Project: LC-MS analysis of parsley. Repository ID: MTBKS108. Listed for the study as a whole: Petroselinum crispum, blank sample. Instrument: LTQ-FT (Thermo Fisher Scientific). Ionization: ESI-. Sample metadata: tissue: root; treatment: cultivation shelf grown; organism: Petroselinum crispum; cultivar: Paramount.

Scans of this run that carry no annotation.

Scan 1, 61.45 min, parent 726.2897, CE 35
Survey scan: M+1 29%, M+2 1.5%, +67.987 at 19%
**large (over 15%)** 306.1072 / 378.1368 / 468.1666
**small (up to 15%)** 254.2465 / 272.0941 / 288.1965 / 307.1329 / 358.1246 / 360.1398 / 376.1616 / 450.1674 / 469.2244 / 564.2574 / 636.3618 / 708.3173

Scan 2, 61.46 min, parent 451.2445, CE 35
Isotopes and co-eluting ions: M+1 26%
**large (over 15%)** 299.1658 / 433.2199 / 434.2288
**small (up to 15%)** 145.1028 / 223.1083 / 241.1659 / 261.2415 / 267.1300 / 281.1432 / 282.1168 / 357.3579 / 375.3209 / 389.1824 / 401.3044 / 402.3185

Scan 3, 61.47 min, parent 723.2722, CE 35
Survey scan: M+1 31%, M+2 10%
**large (over 15%)** 369.1935 / 403.2321 / 446.4375 / 447.1732 / 626.3531 / 704.3167 / 705.3256
**small (up to 15%)** 230.9897 / 275.1672 / 325.3007 / 359.2327 / 385.1964 / 429.2559 / 434.2321 / 473.1158 / 608.3814 / 627.3995 / 679.4808

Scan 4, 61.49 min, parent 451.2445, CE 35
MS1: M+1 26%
**large (over 15%)** 241.2211 / 299.2189 / 433.2440
**small (up to 15%)** 145.0321 / 223.0543 / 261.1889 / 267.2342 / 281.2192 / 282.0977 / 357.2698 / 375.2193 / 401.3750 / 402.2885 / 407.3033 / 419.2101 / 434.3140

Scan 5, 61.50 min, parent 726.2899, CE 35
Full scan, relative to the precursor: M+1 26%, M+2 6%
**large (over 15%)** 306.0759 / 468.1710
**small (up to 15%)** 254.0771 / 272.2370 / 288.1641 / 307.1941 / 358.2245 / 360.0785 / 376.2191 / 377.6763 / 378.3079 / 408.2301 / 450.2243 / 469.2773 / 564.2663 / 636.3066 / 708.2619

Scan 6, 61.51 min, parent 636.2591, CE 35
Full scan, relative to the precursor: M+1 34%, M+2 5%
**large (over 15%)** 378.1621
**small (up to 15%)** 231.1154 / 249.0859 / 326.1797 / 344.1495 / 360.1682

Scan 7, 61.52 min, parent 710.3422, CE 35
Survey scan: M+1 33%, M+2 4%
**large (over 15%)** 306.0663 / 307.0757 / 495.0095 / 543.3289 / 546.0566 / 567.3536 / 630.6052 / 643.2854 / 651.1504 / 653.4548 / 658.4283 / 665.3126 / 667.4415 / 679.4767 / 681.2673 / 689.6223 / 692.8044 / 693.4069

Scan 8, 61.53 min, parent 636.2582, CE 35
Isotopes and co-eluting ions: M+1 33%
**large (over 15%)** 378.1522
**small (up to 15%)** 249.0539 / 309.2536 / 344.1458 / 360.2235 / 618.4465

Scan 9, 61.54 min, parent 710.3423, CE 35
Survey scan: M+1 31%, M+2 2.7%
**large (over 15%)** 223.1273 / 259.2426 / 269.2331 / 306.1298 / 307.2023 / 315.1243 / 431.3204 / 499.1653 / 543.2728 / 546.2391 / 549.3443 / 553.5052 / 592.0464 / 665.0031 / 667.0431 / 669.4651 / 693.2949
**small (up to 15%)** 581.1675

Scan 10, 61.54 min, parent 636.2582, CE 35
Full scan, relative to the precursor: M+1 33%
**large (over 15%)** 378.1637 / 379.2781
**small (up to 15%)** 215.0742 / 232.0771 / 249.2025 / 326.2778 / 327.3165 / 344.2730 / 345.1114 / 360.2324 / 361.3194 / 507.2114 / 592.3100 / 593.2718 / 603.0282 / 619.0485

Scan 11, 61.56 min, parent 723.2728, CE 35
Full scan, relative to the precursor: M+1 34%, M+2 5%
**large (over 15%)** 403.2130 / 434.3361 / 446.2276 / 447.1570 / 608.4781 / 626.3810 / 704.4717 / 705.3893
**small (up to 15%)** 275.2684 / 325.3217 / 351.3032 / 359.1793 / 473.2136 / 627.4167 / 671.2918 / 678.6662 / 679.4988 / 689.3938

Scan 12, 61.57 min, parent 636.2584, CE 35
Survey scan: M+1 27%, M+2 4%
**large (over 15%)** 378.1541 / 379.1315
**small (up to 15%)** 215.0093 / 230.9780 / 249.1230 / 326.2126 / 344.2268 / 345.0805 / 360.0259 / 361.1574 / 490.4695 / 507.3981 / 593.3058 / 603.4917 / 618.3674 / 619.3789
